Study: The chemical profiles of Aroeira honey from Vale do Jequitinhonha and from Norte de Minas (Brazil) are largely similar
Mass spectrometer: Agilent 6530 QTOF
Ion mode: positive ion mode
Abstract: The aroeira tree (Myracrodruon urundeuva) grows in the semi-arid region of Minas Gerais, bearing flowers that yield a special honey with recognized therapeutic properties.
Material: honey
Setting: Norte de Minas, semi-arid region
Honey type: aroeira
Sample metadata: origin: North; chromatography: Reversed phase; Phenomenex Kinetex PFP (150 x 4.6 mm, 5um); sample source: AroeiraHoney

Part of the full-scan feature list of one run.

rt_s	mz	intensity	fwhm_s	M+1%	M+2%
564	144.176	1.5e3	8	-	-
564	109.072	1.3e3	4	-	-
564	123.082	1.1e3	4	-	-
564	372.161	1.1e3	6	-	-
564	360.136	1.1e3	3	-	-
564	263.127	1.1e3	4	-	-
565	343.131	1.3e3	5	-	-
565	450.232	1.3e3	4	-	-
565	226.017	1.1e3	6	-	-
565	229.100	1.1e3	5	-	-
565	122.967	9.8e2	7	-	-
566	388.254	1.9e3	4	-	-
566	174.056	1.4e3	6	-	-
566	116.933	1.2e3	13	-	-
566	138.965	1.1e3	21	-	-
567	371.229	2.9e3	5	-	-
567	186.149	1.3e3	14	-	-
567	216.979	1.0e3	23	-	-
567	273.123	3.1e3	7	-	-
567	270.090	2.3e3	4	-	-
567	141.959	1.9e3	6	-	-
567	139.076	1.4e3	17	-	-
567	463.171	1.3e3	17	-	-
567	345.148	1.3e3	15	-	-
567	335.101	1.2e3	8	-	-
568	144.101	9.9e2	9	-	-
568	381.144	2.7e3	141	-	-
568	176.071	2.0e3	5	-	-
568	242.118	1.0e3	6	-	-
568	134.895	1.0e3	2	-	-
569	324.113	2.1e3	4	37	-
569	270.087	2.0e3	5	-	-
569	265.021	1.5e3	5	-	-
569	122.067	1.2e3	10	-	-
569	109.030	1.2e3	23	-	-
569	109.076	1.1e3	7	-	-
569	209.115	3.7e3	5	23	-
569	292.165	2.3e3	4	-	-
569	197.012	1.5e3	3	-	-
569	124.038	1.0e3	20	-	-
